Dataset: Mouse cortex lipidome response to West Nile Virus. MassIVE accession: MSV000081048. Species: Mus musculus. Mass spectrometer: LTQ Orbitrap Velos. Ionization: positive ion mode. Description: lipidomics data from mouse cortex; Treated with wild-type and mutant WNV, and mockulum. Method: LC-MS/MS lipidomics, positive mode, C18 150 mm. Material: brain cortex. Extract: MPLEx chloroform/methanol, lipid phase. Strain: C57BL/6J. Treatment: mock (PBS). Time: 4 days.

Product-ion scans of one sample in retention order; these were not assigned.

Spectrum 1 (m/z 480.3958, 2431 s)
# Product m/z	Height
434.3401	22.8
435.2975	100.0
436.2699	3.2
462.4612	3.0
463.3250	6.0
471.8140	2.3

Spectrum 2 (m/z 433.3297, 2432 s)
# Product m/z	Height
99.0805	9.9
127.0710	58.3
141.1079	67.9
148.9997	8.4
275.0846	92.3
289.1481	100.0
293.1688	18.9
307.1990	28.9
320.9681	19.3
322.8802	12.5
416.3306	8.0

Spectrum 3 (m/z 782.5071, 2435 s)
# Product m/z	Height
184.0732	15.7
219.1742	100.0
260.1642	46.9
303.1700	22.2
346.1757	30.6

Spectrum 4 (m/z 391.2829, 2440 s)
# Product m/z	Height
107.1229	13.8
149.1040	47.4
167.0938	6.8
193.0891	7.3
194.9974	68.8
197.1259	17.7
204.1841	28.4
223.0487	6.0
235.2260	20.3
245.2915	10.7
249.2645	4.6
257.2422	25.4
261.1943	9.0
275.0464	3.3
279.1609	100.0
285.2959	12.9
294.2195	6.2
297.2083	22.6
373.2538	60.4

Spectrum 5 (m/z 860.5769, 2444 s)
# Product m/z	Height
207.9494	6.5
454.0947	3.9
504.1870	3.7
509.1421	6.8
510.0547	2.5
511.3529	5.6
522.4293	5.5
531.3485	3.9
554.2454	4.3
606.4514	2.6
651.7454	6.1
652.7525	3.9
653.5947	16.7
673.4098	12.0
674.5956	6.9
675.6038	100.0
676.6488	5.1
719.6547	13.3
720.4967	4.4
755.1221	4.0
762.5602	33.4
772.5356	4.5
773.5093	55.8
775.4656	10.0
797.4373	4.7
799.6027	2.5
800.6449	6.3
801.6146	5.2
802.6580	3.6
803.5901	3.1
817.6224	27.0
818.5402	8.1
824.7183	10.3
829.5239	3.5
842.5427	24.8
843.6543	7.8

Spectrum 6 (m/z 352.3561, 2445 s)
# Product m/z	Height
97.1257	4.3
116.1431	4.7
139.1056	3.9
153.1438	2.7
178.9684	3.0
184.1199	5.0
207.0801	3.6
210.9541	3.0
212.1405	6.2
219.2683	4.0
221.2118	2.1
224.1443	3.9
226.2404	6.4
233.1954	5.8
235.2620	2.4
237.2700	2.1
238.1511	3.8
240.2701	6.4
247.2137	3.8
250.1495	2.3
252.1433	2.1
254.1883	3.3
268.1842	3.7
279.3209	3.0
282.2889	5.8
292.1668	2.4
296.2013	3.7
317.3118	47.9
324.1909	4.5
333.2999	21.1
334.2443	5.4
335.3585	100.0

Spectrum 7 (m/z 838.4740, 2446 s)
# Product m/z	Height
112.8710	6.3
124.9376	9.4
125.8587	6.7
150.0206	5.5
152.1255	6.0
173.0560	6.8
184.0725	33.8
189.0825	7.4
191.1352	6.8
207.9976	19.8
219.1732	9.9
276.2356	6.9
279.8052	7.8
295.2380	6.6
341.2991	9.0
349.8042	6.7
448.9099	8.3
509.2046	14.8
510.2029	19.6
564.4633	7.5
602.2946	13.0
612.1953	6.6
612.2498	6.3
653.5436	16.9
742.1382	6.9
838.4717	100.0

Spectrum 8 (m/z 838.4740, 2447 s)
# Product m/z	Height
184.0715	7.3
207.8860	13.5
267.1270	5.8
398.1494	14.4
402.2858	12.3
432.3562	7.6
478.1407	7.6
502.2365	8.4
509.2390	6.9
511.3006	7.2
564.2815	14.2
574.5404	5.8
576.1897	7.0
601.6544	55.4
602.3580	57.8
618.4312	17.6
619.2598	11.8
620.2689	86.0
631.5399	7.2
636.2329	5.7
651.7482	7.0
652.5894	10.4
653.6214	100.0
661.5626	9.7
679.5170	7.5
697.4597	45.6
751.4283	21.1
764.3317	14.7
780.5509	14.0
781.3850	9.5
782.5084	49.4
793.7260	8.2
794.7722	16.2
795.5463	6.3
820.2726	36.8
821.5475	14.9

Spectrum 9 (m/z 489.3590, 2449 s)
# Product m/z	Height
206.0160	4.1
208.0249	5.9
350.3125	35.2
351.2926	2.2
388.2691	8.5
406.2897	25.9
436.3689	2.6
471.3547	67.6
472.3264	100.0
473.2914	8.4

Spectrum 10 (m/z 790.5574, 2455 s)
# Product m/z	Height
184.0698	4.7
198.9684	6.8
224.0573	4.9
225.0949	4.0
337.2369	3.4
354.2007	3.5
370.0931	5.4
428.2352	7.1
433.4825	7.7
435.2547	24.2
437.4941	31.2
455.4312	3.6
465.3527	12.9
495.5877	3.6
507.4307	4.5
509.3343	4.4
572.5383	12.2
591.5215	6.2
605.5225	100.0
649.5243	66.6
650.2821	4.2
667.5635	3.4
682.7166	8.5
689.5251	6.0
692.4044	10.8
705.6284	5.2
727.4030	6.3
729.4365	4.1
730.4407	6.9
731.7114	8.9
733.0240	5.5
746.5182	11.7
747.5542	40.1
770.3300	3.4
772.5552	50.7
773.3970	13.1

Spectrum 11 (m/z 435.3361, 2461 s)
# Product m/z	Height
98.9841	100.0
149.0232	2.8
150.0260	2.4
154.1224	16.5
171.1488	10.0
210.9493	6.9

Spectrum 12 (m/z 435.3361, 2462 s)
# Product m/z	Height
127.1002	16.8
128.1540	11.3
141.0751	16.8
142.1532	16.5
143.1590	3.8
148.9175	2.6
151.0941	2.6
154.0910	3.3
171.1015	7.4
208.9222	5.1
210.9678	14.7
225.1800	2.8
275.2465	10.8
276.0737	19.6
277.1441	23.0
289.1908	7.5
290.2084	14.1
291.1319	21.0
294.1989	8.1
295.1879	7.9
308.2101	2.8
309.1591	5.9
320.9469	33.1
321.8655	2.3
322.8743	100.0
323.8568	7.9
324.8776	31.1
335.2650	2.5
347.3411	2.2
375.1561	2.2
400.3788	2.0
417.4133	19.5
418.3935	11.1
427.2260	2.2

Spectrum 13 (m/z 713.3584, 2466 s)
# Product m/z	Height
285.0249	10.1
371.2986	11.2
377.2756	6.8
411.3339	8.8
425.2719	7.3
431.2249	7.7
467.2969	6.1
469.3854	10.0
471.1824	9.2
475.3350	6.6
499.4221	6.3
527.3580	5.5
555.2838	12.0
565.6097	6.9
584.6462	5.6
593.6303	5.3
612.6207	5.7
614.7418	16.4
615.5693	39.2
621.6349	6.2
627.7393	7.4
628.3798	11.8
640.0720	5.6
641.5310	8.5
650.2838	100.0
651.4401	5.6
652.6550	5.6
653.4780	8.1
668.1510	11.0
669.4500	6.7
676.5591	9.0
683.8087	9.1
690.7327	9.0
694.5548	12.0
695.4619	14.2
696.5966	15.4

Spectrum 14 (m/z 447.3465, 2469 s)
# Product m/z	Height
148.9065	2.5
150.0266	2.1
169.9970	3.6
181.1130	2.9
183.9695	2.5
207.9754	18.8
209.0394	3.4
241.2998	3.0
286.1786	2.6
289.0089	37.0
307.0820	21.8
343.3584	2.1
359.2332	3.5
361.3249	4.0
362.9877	9.6
364.2386	28.7
371.2231	3.2
373.1617	4.9
387.3404	6.3
388.2661	2.9
389.3214	2.3
390.2780	3.5
403.2672	2.1
404.0554	2.3
429.3896	28.4
430.3442	100.0
431.3212	30.3

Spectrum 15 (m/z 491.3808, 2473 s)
# Product m/z	Height
142.0228	3.8
170.0959	4.1
181.0589	13.5
184.1119	6.0
193.0588	6.3
206.0733	2.8
207.0758	2.8
208.0697	27.6
210.0852	17.5
222.0853	7.0
235.0804	2.8
284.2948	2.1
350.3410	51.8
351.3443	7.4
352.3484	5.8
359.3420	2.6
380.2874	2.1
390.2731	16.2
407.2889	9.7
408.2837	100.0
436.3577	4.0
446.3352	4.8
472.3541	3.1
473.3466	62.6
474.3309	81.0

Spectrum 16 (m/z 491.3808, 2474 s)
# Product m/z	Height
208.0476	5.0
210.0259	6.3
294.2835	2.0
350.3459	29.2
351.3495	6.4
352.3380	4.1
390.2690	8.3
407.3961	3.4
408.3005	25.3
436.4020	2.3
446.3271	4.7
472.4715	15.6
473.3807	94.1
474.3473	100.0
491.3752	20.7

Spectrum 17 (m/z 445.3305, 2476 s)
# Product m/z	Height
139.0651	11.4
153.9734	3.0
169.9993	5.2
206.0411	17.0
220.0861	2.2
240.1771	5.0
242.2889	2.4
287.0793	7.4
289.1717	6.9
305.2076	4.1
307.1704	14.8
342.3784	2.5
362.2581	36.4
363.2532	3.0
427.4576	12.4
428.2961	100.0
429.3350	27.8

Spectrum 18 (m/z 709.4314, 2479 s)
# Product m/z	Height
297.1318	9.1
321.3909	9.1
325.1167	10.3
386.1033	12.2
431.0985	12.9
441.4430	11.6
451.2783	15.0
452.1957	15.6
461.4945	18.9
507.5784	10.0
528.5007	11.6
529.5074	12.4
534.4928	12.3
535.4995	11.2
540.5443	9.2
563.6500	11.3
589.6697	51.0
605.4731	9.4
611.6017	100.0
625.0341	9.1
626.6729	26.0
627.6328	10.6
638.4294	9.4
651.1028	52.9
664.6743	25.6
665.4122	12.4
672.3662	11.3
673.6489	13.3
678.2122	9.4
680.5531	14.8
681.9692	14.7
690.6753	69.4
691.6216	11.3
692.5687	9.6
694.4344	19.7
700.0642	26.9

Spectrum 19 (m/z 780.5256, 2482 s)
# Product m/z	Height
175.0839	8.6
184.1324	10.9
185.1004	2.7
203.0430	3.7
213.1854	5.5
339.7977	3.2
389.4462	4.3
390.3583	3.0
420.2897	3.7
451.4504	3.4
468.4932	5.0
472.3565	3.4
498.8296	5.3
524.2906	10.7
528.8281	4.1
540.5072	5.1
569.5042	4.0
621.5168	11.7
639.4907	100.0
640.1008	23.6
654.1310	6.4
657.4535	9.3
660.5356	11.4
681.5825	3.1
682.5133	15.4
695.4674	2.7
708.5050	8.4
718.1432	5.8
719.9680	13.8
721.7131	4.9
722.7496	11.5
745.8394	6.2
762.5881	30.3
763.5081	12.2
772.0266	11.2
780.5356	74.1

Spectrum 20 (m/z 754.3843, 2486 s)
# Product m/z	Height
183.9399	14.0
185.0273	6.6
324.3276	4.6
379.3413	6.2
391.3817	6.4
457.4554	6.1
461.2885	5.0
470.2467	5.1
494.9505	4.8
514.2812	7.8
527.5648	7.9
576.9487	5.4
584.6848	6.4
594.3943	7.0
613.3048	21.4
631.6278	9.8
633.6077	14.2
634.5757	5.9
655.5483	100.0
656.6469	13.0
669.2200	6.3
678.7540	5.9
691.5056	7.1
694.5112	9.3
695.6901	31.6
708.4613	13.2
709.5641	5.1
710.4076	10.1
711.4694	10.4
713.4625	5.3
725.0532	13.0
727.4270	5.8
731.5120	9.8
735.6279	20.1
736.4908	20.5
737.2653	18.9

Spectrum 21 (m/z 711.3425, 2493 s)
# Product m/z	Height
177.1509	2.1
264.2253	2.1
267.2957	2.3
311.3342	2.6
319.3425	3.4
442.8850	3.2
475.4565	3.2
526.0303	3.8
530.6892	9.1
546.7830	3.2
590.6953	3.2
591.6276	3.2
612.7327	7.8
613.7245	6.1
626.3179	3.5
629.0184	2.9
630.4801	2.0
639.3999	2.7
650.1313	2.9
666.9100	4.6
692.7034	11.9
694.2549	100.0
701.9911	4.2

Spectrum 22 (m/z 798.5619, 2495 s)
# Product m/z	Height
183.9629	19.6
184.9767	5.4
496.3980	5.6
642.5188	2.1
657.7942	4.5
658.6731	2.3
738.5778	2.5
739.4794	8.2
780.5371	100.0

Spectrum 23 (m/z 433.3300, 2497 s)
# Product m/z	Height
99.0844	9.6
127.0679	40.2
141.0616	49.1
148.9047	10.5
275.1046	100.0
289.0585	79.2
293.1340	16.6
307.1286	19.4
319.0002	2.2
320.8566	26.8
321.9180	2.4
322.9070	21.3
415.4071	2.7
416.3021	5.1

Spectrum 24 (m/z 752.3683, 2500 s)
# Product m/z	Height
183.9901	26.6
184.9919	12.6
253.1441	8.4
277.1043	10.6
310.1521	12.0
328.0940	11.0
342.2927	8.8
392.2625	12.0
452.1686	7.7
468.3080	13.7
478.9005	17.1
496.3891	10.1
574.3448	9.2
591.5934	11.5
592.6625	10.8
593.5970	8.9
605.6256	9.6
608.3532	8.5
611.3771	48.7
614.4233	9.0
652.5632	9.7
653.6031	100.0
654.6168	32.1
666.8571	22.9
671.5342	10.4
689.5656	10.7
691.5157	18.1
692.5924	36.7
694.4828	10.8
696.6656	8.8
707.6711	8.7
708.4534	24.9
709.3582	8.4
733.5183	24.8
734.7091	23.0
735.5548	25.9

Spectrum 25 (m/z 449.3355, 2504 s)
# Product m/z	Height
141.0598	5.1
192.0713	7.1
194.0161	6.3
197.0570	5.9
211.0462	7.8
219.1911	6.0
220.9622	6.7
222.0986	9.3
238.1852	7.0
242.2218	4.9
264.1957	5.8
269.1312	6.4
271.0242	5.6
281.2806	6.0
288.2762	5.2
289.2537	13.0
295.1182	8.9
297.3203	6.5
306.9344	5.6
313.0112	5.1
341.3748	5.8
343.2635	14.5
371.0116	15.8
371.7877	5.9
375.2673	7.7
389.3378	21.3
392.3180	7.3
394.3604	6.6
404.4206	37.9
406.3040	16.3
413.4764	39.0
417.2682	8.4
418.9158	13.6
431.1850	100.0
432.1675	33.6
433.1596	10.1

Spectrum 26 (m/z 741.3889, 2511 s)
# Product m/z	Height
222.0340	12.8
231.0249	15.4
280.1184	13.0
319.2479	12.2
361.3541	14.2
377.3671	25.1
437.2065	23.1
457.1200	23.7
458.2711	12.0
459.3036	61.0
470.2998	15.7
477.2656	17.3
479.1903	14.9
485.2541	22.7
487.2181	13.9
523.2174	19.5
617.5194	12.1
620.6066	18.1
625.5986	13.1
631.3315	41.8
637.2095	17.4
642.5929	54.3
643.6454	54.6
655.8225	17.2
665.7727	13.3
678.4960	100.0
681.2190	61.4
682.4718	21.4
684.6298	16.4
695.6592	26.5
696.8329	28.9
710.0873	32.4
710.8793	25.8
722.5983	47.0
723.5480	57.4
724.5482	11.2

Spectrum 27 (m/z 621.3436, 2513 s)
# Product m/z	Height
149.0363	1.0
161.0962	1.5
173.0362	0.9
207.0571	0.5
215.1433	0.5
223.0515	0.7
225.0676	13.9
227.2008	0.6
229.0987	8.7
239.0831	11.2
271.2054	1.2
279.1138	1.0
281.1300	2.8
285.1614	1.6
295.1456	1.4
335.1772	0.9
337.1928	7.1
351.2079	1.3
415.1799	23.2
433.1536	2.6
453.1230	0.7
509.1858	1.4
565.2881	1.4
621.3488	100.0

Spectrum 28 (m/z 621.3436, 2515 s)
# Product m/z	Height
161.0363	5.2
172.9817	3.0
224.9792	15.2
229.0510	8.3
239.0168	15.4
281.0498	5.0
285.1599	2.6
295.1055	3.5
337.1655	13.7
351.2310	2.9
415.1668	100.0
433.1299	2.4
509.2310	2.3
565.3063	22.6

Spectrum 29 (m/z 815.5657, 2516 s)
# Product m/z	Height
124.9050	11.5
174.0968	12.9
184.0731	49.8
198.9736	31.1
208.0782	16.6
251.3153	13.1
262.2616	12.0
272.7056	11.4
277.7361	12.0
413.8707	10.9
465.2345	100.0
466.2335	16.7
485.2184	16.1
487.2188	45.7
505.2235	15.8
509.2028	79.0
510.2008	15.7
514.9825	12.3
531.1819	15.5
582.2501	14.1
643.4922	15.4
645.0375	17.5
705.7614	11.5
717.4924	15.1
810.2407	14.5

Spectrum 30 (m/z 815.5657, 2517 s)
# Product m/z	Height
184.2320	8.2
198.9303	14.8
208.0680	6.6
279.1694	7.8
427.0979	6.5
437.1314	12.3
465.4498	29.8
485.0909	10.8
487.2625	17.3
509.1800	13.5
509.8549	9.2
531.2543	14.8
535.1870	7.9
547.3298	6.2
549.1945	9.3
597.4401	10.7
606.9125	12.4
607.5725	7.9
629.7120	7.5
648.5233	7.8
674.5913	54.5
678.2285	7.3
691.4928	9.3
695.6897	8.1
702.2184	12.2
716.0129	22.2
717.6404	100.0
728.4614	31.8
746.8430	15.4
756.1603	6.7
758.0610	7.9
769.4711	7.6
772.5669	42.2
779.8160	6.6
786.1263	9.4
797.7053	44.4
